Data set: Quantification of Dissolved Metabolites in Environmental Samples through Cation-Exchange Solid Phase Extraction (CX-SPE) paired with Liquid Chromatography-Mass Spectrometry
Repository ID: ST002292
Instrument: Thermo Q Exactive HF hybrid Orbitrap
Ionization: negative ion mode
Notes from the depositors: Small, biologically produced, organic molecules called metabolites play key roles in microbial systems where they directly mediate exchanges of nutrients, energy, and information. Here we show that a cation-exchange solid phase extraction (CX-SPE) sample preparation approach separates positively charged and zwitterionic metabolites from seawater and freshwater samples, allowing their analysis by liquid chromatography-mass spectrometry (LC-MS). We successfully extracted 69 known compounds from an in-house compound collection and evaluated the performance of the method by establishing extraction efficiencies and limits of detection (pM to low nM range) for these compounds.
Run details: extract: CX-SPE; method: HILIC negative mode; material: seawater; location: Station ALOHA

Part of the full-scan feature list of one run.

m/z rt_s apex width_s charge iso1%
101.060 397 1.9e5 60 - -
212.132 397 6.9e4 36 - -
99.044 397 5.2e4 12 - -
61.036 398 6.1e4 26 - -
93.008 400 2.4e5 14 - -
175.062 400 2.3e5 18 - -
135.067 400 1.9e5 10 - -
76.987 400 1.4e5 18 - -
111.019 400 1.2e5 18 - -
84.019 400 1.0e5 10 - -
160.062 400 9.9e4 18 - -
94.040 400 8.3e4 12 - -
79.029 400 7.8e4 25 - -
123.019 400 7.4e4 19 - -
281.249 400 7.1e4 63 - -
179.057 400 7.0e4 14 - -
191.057 400 6.5e4 6 - -
117.045 400 6.5e4 28 - -
138.030 400 6.1e4 19 - -
84.027 400 5.6e4 18 - -
170.046 400 5.2e4 11 - -
115.050 400 4.9e4 15 - -
108.021 401 5.7e4 20 - -
76.003 402 7.2e4 7 - -
94.004 402 5.5e4 16 - -
139.998 403 1.2e5 12 - -
152.002 403 9.6e4 12 - -
156.066 403 7.3e4 47 - -
170.082 403 5.3e4 26 - -
114.935 404 3.3e5 16 - -
108.019 404 2.1e5 13 - -
216.089 404 1.2e5 10 - -
119.024 404 9.6e4 13 - -
167.001 404 8.2e4 16 - -
257.961 404 6.1e4 15 - -
215.093 404 4.9e4 16 - -
95.984 404 4.5e4 17 - -
90.009 405 2.5e5 21 - -
89.013 405 1.4e5 8 - -
119.061 405 1.0e5 7 - -
174.067 405 6.7e4 19 - -
204.089 405 5.3e4 15 - -
419.187 405 5.1e4 30 - -
67.029 406 1.4e5 14 - -
61.003 406 8.8e4 10 - -
61.010 406 5.6e4 8 - -
134.035 407 3.8e5 24 - -
147.067 407 3.6e5 7 - -
150.067 407 3.6e5 17 - -
110.035 407 3.6e5 3 - -
186.078 407 3.5e5 7 - -
159.067 407 3.4e5 13 - -
107.024 407 3.2e5 5 - -
95.024 407 3.1e5 10 - -
66.009 407 3.0e5 18 - -
177.078 407 2.7e5 6 - -
162.067 407 2.2e5 6 - -
138.066 407 2.2e5 11 - -
172.062 407 2.2e5 7 - -
144.056 407 2.1e5 13 - -
134.071 407 2.0e5 13 - -
198.078 407 1.9e5 11 - -
149.046 407 1.9e5 8 - -
162.078 407 1.8e5 9 - -
61.115 407 1.8e5 25 - -
121.040 407 1.7e5 13 - -
123.067 407 1.7e5 5 - -
136.039 407 1.7e5 11 - -
97.040 407 1.6e5 22 - -
146.072 407 1.6e5 11 - -
116.024 407 1.6e5 7 - -
160.051 407 1.5e5 8 - -
161.083 407 1.5e5 10 - -
104.024 407 1.4e5 12 - -
69.008 407 1.4e5 18 - -
174.078 407 1.2e5 12 - -
146.035 407 1.2e5 12 - -
164.046 407 1.2e5 11 - -
210.078 407 1.1e5 14 - -
109.051 407 9.8e4 8 - -
199.949 407 9.4e4 13 - -
135.030 407 9.2e4 16 - -
151.062 407 8.7e4 18 - -
158.072 407 8.1e4 13 - -
115.029 407 7.4e4 20 - -
84.019 407 7.4e4 6 - -
120.019 407 7.1e4 8 - -
212.017 407 7.1e4 91 - -
140.046 407 6.4e4 16 - -
155.035 407 5.9e4 7 - -
200.734 407 5.4e4 12 - -
254.104 407 4.9e4 9 - -
79.956 408 3.3e5 66 - -
422.995 408 1.8e5 8 1 24
459.066 408 1.6e5 8 - -
156.996 408 9.1e4 16 - -
503.208 408 5.8e4 8 - -
670.154 408 5.4e4 8 - -
239.113 408 5.0e4 187 - -
275.093 408 4.8e4 11 - -
201.001 409 3.5e5 12 - -
373.968 409 2.7e5 14 - -
389.047 409 1.7e5 15 - -
261.977 409 1.4e5 13 - -
118.029 409 1.2e5 10 - -
304.203 409 9.1e4 12 - -
451.946 409 8.6e4 14 - -
125.899 409 6.0e4 14 - -
240.515 410 1.2e5 18 - -
181.991 410 6.9e4 13 - -
304.193 410 6.5e4 14 - -
283.985 410 6.4e4 15 - -
622.179 410 6.1e4 13 - -
101.035 410 4.9e4 41 - -
634.082 410 4.6e4 9 - -
61.017 410 2.1e5 6 - -
401.012 410 1.4e5 8 - -
183.526 410 9.4e4 13 - -
420.171 410 9.2e4 14 - -
155.988 410 8.9e4 12 - -
164.002 410 4.8e4 41 - -
114.935 411 3.0e5 4 - -
214.080 411 2.4e5 221 - -
183.067 411 9.2e4 14 - -
127.075 411 5.0e4 6 - -
167.836 411 4.7e4 24 - -
213.074 412 2.4e5 7 - -
61.027 412 9.6e4 25 - -
189.007 412 7.8e4 13 - -
199.097 412 7.0e4 63 - -
227.195 412 6.9e4 20 - -
61.036 412 6.2e4 9 - -
100.960 412 5.6e4 31 - -
147.019 412 4.8e4 100 - -
203.493 414 7.8e4 12 - -
169.834 414 6.1e4 30 - -
109.941 414 4.9e4 17 - -
258.044 415 1.4e5 12 - -
189.981 415 7.6e4 11 - -
207.050 415 6.0e4 19 - -
189.002 416 2.2e5 12 - -
131.009 416 6.5e4 9 - -
241.017 417 5.2e4 8 - -
284.981 417 4.7e4 22 - -
178.054 418 7.3e4 12 - -
212.019 418 6.4e4 11 - -
138.030 418 5.0e4 8 - -
202.991 419 3.3e5 14 - -
114.935 419 3.0e5 8 - -
167.053 419 1.6e5 28 - -
215.129 419 1.1e5 17 - -
183.992 419 7.0e4 15 - -
84.019 419 4.9e4 7 - -
160.000 420 4.4e4 7 - -
161.045 422 2.0e5 14 - -
266.067 422 1.4e5 13 - -
119.034 422 1.2e5 37 - -
184.109 423 9.0e4 113 - -
139.014 423 5.8e4 16 - -
109.051 423 4.8e4 10 - -
146.024 424 7.3e4 143 - -
107.060 424 6.6e4 15 - -
84.044 424 4.5e4 31 - -
184.001 424 6.4e4 13 - -
197.999 425 3.1e5 9 2 15
122.035 425 2.0e5 4 - -
371.219 425 8.4e4 10 - -
228.089 425 7.7e4 12 - -
140.046 425 5.7e4 10 - -
148.062 425 5.3e4 6 - -
158.046 425 4.8e4 12 - -
155.035 425 4.7e4 13 - -
226.010 425 4.5e4 48 - -
191.009 426 1.1e5 25 - -
170.101 426 5.1e4 81 - -
233.155 426 4.9e4 37 - -
99.044 426 4.8e4 46 - -
238.036 427 1.1e5 12 - -
185.105 427 9.9e4 8 - -
114.935 428 2.7e5 14 - -
229.063 429 7.0e4 13 - -
167.001 430 7.4e4 13 - -
310.130 430 6.3e4 8 - -
194.046 430 5.2e4 18 - -
378.146 432 6.5e4 86 - -
272.019 433 1.5e5 140 - -
164.035 433 1.3e5 22 - -
242.013 434 1.6e5 16 - -
171.947 434 1.4e5 11 - -
227.093 434 1.1e5 146 - -
114.019 435 2.8e5 18 - -
166.017 435 8.7e4 15 - -
195.992 435 6.5e4 8 - -
61.036 435 6.0e4 15 - -
136.991 437 1.3e5 132 - -
421.170 438 6.7e4 19 - -
419.187 438 4.4e4 38 - -
214.081 439 2.2e5 6 - -
103.039 439 1.0e5 25 - -
119.024 439 8.5e4 6 - -
107.037 439 6.3e4 6 - -
199.062 439 5.8e4 11 - -
228.033 439 4.4e4 20 - -
121.051 440 3.7e5 5 - -
130.040 440 3.4e5 5 - -
131.035 440 3.3e5 5 - -
118.040 440 2.9e5 5 - -
136.051 440 2.8e5 12 - -
163.062 440 2.7e5 6 - -
133.051 440 2.4e5 5 - -
186.078 440 2.2e5 5 - -
147.067 440 1.9e5 5 - -
90.009 440 1.9e5 9 - -
93.008 440 1.6e5 5 - -
175.062 440 1.5e5 12 - -
144.056 440 1.5e5 12 - -
146.071 440 1.3e5 9 - -
116.024 440 1.2e5 8 - -
149.046 440 1.2e5 14 - -
89.013 440 8.8e4 9 - -
61.998 440 8.4e4 64 - -
135.056 440 8.0e4 12 - -
174.078 440 7.3e4 9 - -
174.067 440 5.6e4 11 - -
203.093 440 5.5e4 7 - -
151.062 440 4.9e4 10 - -
235.074 440 4.7e4 21 - -
76.987 441 8.8e4 15 - -
123.067 441 6.9e4 8 - -
191.093 441 6.0e4 6 - -
109.051 441 5.6e4 16 - -
76.003 441 5.5e4 8 - -
230.105 441 5.3e4 6 - -
155.009 441 5.0e4 16 - -
379.138 442 4.8e4 56 - -
131.083 443 2.2e5 14 - -
204.486 443 5.1e4 14 - -
160.018 443 4.7e4 21 - -
114.935 444 2.4e5 7 - -
255.026 444 1.4e5 17 1 18
160.051 444 8.3e4 10 - -
137.046 444 4.9e4 18 - -
222.994 444 4.6e4 18 - -
128.034 445 3.4e5 24 - -
122.035 445 2.1e5 13 - -
108.019 445 1.1e5 10 - -
134.071 445 1.1e5 6 - -
165.981 445 7.9e4 12 - -
204.089 445 5.9e4 10 - -
124.990 446 1.4e5 10 - -
141.001 447 1.3e5 53 - -
281.927 447 5.9e4 12 - -
208.043 447 5.0e4 13 - -
355.099 448 1.5e5 109 - -
91.021 448 1.2e5 94 - -
144.066 448 1.1e5 21 - -
149.986 448 5.0e4 13 - -
149.060 450 3.6e5 13 - -
102.055 450 1.1e5 122 - -
116.934 450 1.2e5 66 - -
126.019 450 4.4e4 27 - -
114.935 451 2.6e5 9 - -
339.905 451 7.1e4 28 - -
152.002 452 1.3e5 14 - -
79.956 453 2.6e5 16 - -
123.067 453 8.2e4 7 - -
212.131 453 6.6e4 26 - -
130.050 454 8.9e4 20 - -
144.029 454 7.9e4 16 - -
69.008 454 6.5e4 27 - -
221.082 455 5.1e4 72 - -
95.975 456 1.7e5 23 - -
212.875 456 5.4e4 49 - -
227.191 456 5.2e4 36 - -
243.100 456 5.0e4 20 - -
194.502 456 4.7e4 17 - -
178.062 456 4.4e4 6 - -
125.899 457 8.0e4 26 - -
168.058 458 1.6e5 192 - -
123.970 459 2.8e5 17 - -
167.053 459 1.6e5 26 - -
168.992 459 7.8e4 17 - -
212.134 459 4.4e4 7 - -
214.081 460 2.1e5 20 - -
93.972 460 1.3e5 12 - -
178.996 460 6.0e4 14 - -
227.186 460 5.5e4 47 - -
139.982 460 5.3e4 10 - -
209.934 460 4.4e4 24 - -
212.017 462 6.6e4 33 - -
177.078 463 3.8e5 4 - -
200.094 463 3.8e5 6 - -
79.956 463 3.6e5 7 - -
172.062 463 3.6e5 5 - -
139.965 463 3.6e5 7 - -
149.046 463 3.5e5 3 - -
97.040 463 3.5e5 4 - -
110.035 463 3.4e5 7 - -
198.078 463 3.4e5 4 - -
144.056 463 3.3e5 4 - -
80.011 463 3.1e5 186 - -
146.072 463 2.9e5 4 - -
225.089 463 2.8e5 4 - -
250.037 463 2.8e5 241 - -
216.089 463 2.7e5 5 - -
161.046 463 2.7e5 3 - -
187.062 463 2.6e5 4 - -
93.008 463 2.5e5 4 - -
201.078 463 2.4e5 4 - -
72.992 463 2.4e5 9 - -
98.024 463 2.3e5 75 - -
125.035 463 2.3e5 4 - -
137.035 463 2.2e5 4 - -
111.019 463 2.2e5 4 - -
174.078 463 2.1e5 7 - -
158.046 463 2.1e5 6 - -
160.051 463 2.0e5 5 - -
119.024 463 2.0e5 5 - -
140.046 463 2.0e5 7 - -
152.046 463 2.0e5 4 - -
190.073 463 2.0e5 5 - -
110.024 463 2.0e5 4 - -
104.024 463 2.0e5 7 - -
151.062 463 1.9e5 8 - -
133.040 463 1.9e5 3 - -
84.019 463 1.9e5 5 - -
210.078 463 1.9e5 5 - -
110.071 463 1.9e5 4 - -
96.056 463 1.8e5 6 - -
185.082 463 1.8e5 4 - -
94.004 463 1.8e5 7 - -
228.089 463 1.8e5 7 - -
162.078 463 1.8e5 6 - -
161.083 463 1.8e5 5 - -
88.003 463 1.7e5 4 - -
135.056 463 1.7e5 4 - -
116.024 463 1.7e5 5 - -
235.121 463 1.7e5 4 - -
67.029 463 1.6e5 4 - -
139.050 463 1.6e5 4 - -
154.061 463 1.6e5 6 - -
165.078 463 1.6e5 7 - -
293.176 463 1.6e5 5 - -
164.046 463 1.6e5 7 - -
218.068 463 1.5e5 5 - -
201.089 463 1.4e5 7 - -
127.050 463 1.4e5 5 - -
63.991 463 1.4e5 6 - -
193.073 463 1.4e5 7 - -
158.072 463 1.4e5 7 - -
112.040 463 1.3e5 4 - -
138.019 463 1.3e5 157 - -
132.867 463 1.3e5 49 - -
96.008 463 1.3e5 34 - -
150.030 463 1.3e5 7 - -
138.030 463 1.2e5 6 - -
265.148 463 1.2e5 5 - -
215.093 463 1.2e5 5 - -
203.093 463 1.2e5 7 - -
164.082 463 1.2e5 5 - -
99.055 463 1.2e5 4 - -
146.965 463 1.2e5 6 - -
94.029 463 1.2e5 22 - -
188.057 463 1.1e5 9 - -
239.105 463 1.1e5 7 - -
89.013 463 1.1e5 4 - -
98.035 463 1.1e5 7 - -
191.057 463 1.1e5 7 - -
146.035 463 1.1e5 6 - -
176.082 463 1.1e5 6 - -
115.050 463 9.8e4 7 - -
188.093 463 9.2e4 5 - -
117.019 463 9.1e4 7 - -
156.056 463 8.6e4 7 - -
88.987 463 8.6e4 7 - -
87.019 463 8.1e4 10 - -
217.073 463 8.1e4 6 - -
151.051 463 8.0e4 10 - -
123.019 463 7.6e4 6 - -
297.153 463 7.6e4 5 - -
129.060 463 7.5e4 7 - -
137.071 463 7.5e4 7 - -
223.074 463 7.3e4 4 - -
84.027 463 7.1e4 20 - -
242.105 463 7.1e4 7 - -
227.105 463 7.0e4 4 - -
61.027 463 7.0e4 17 - -
101.035 463 6.9e4 13 - -
95.060 463 6.8e4 7 - -
196.025 463 6.8e4 7 - -
93.017 463 6.1e4 14 - -
146.045 463 5.8e4 32 - -
348.870 463 5.3e4 12 - -
99.044 463 5.2e4 40 - -
110.939 463 5.2e4 22 - -
275.093 463 5.0e4 8 - -
153.030 463 4.9e4 34 - -
168.030 463 4.7e4 34 - -
93.045 463 4.5e4 9 - -
184.001 463 1.7e5 15 - -
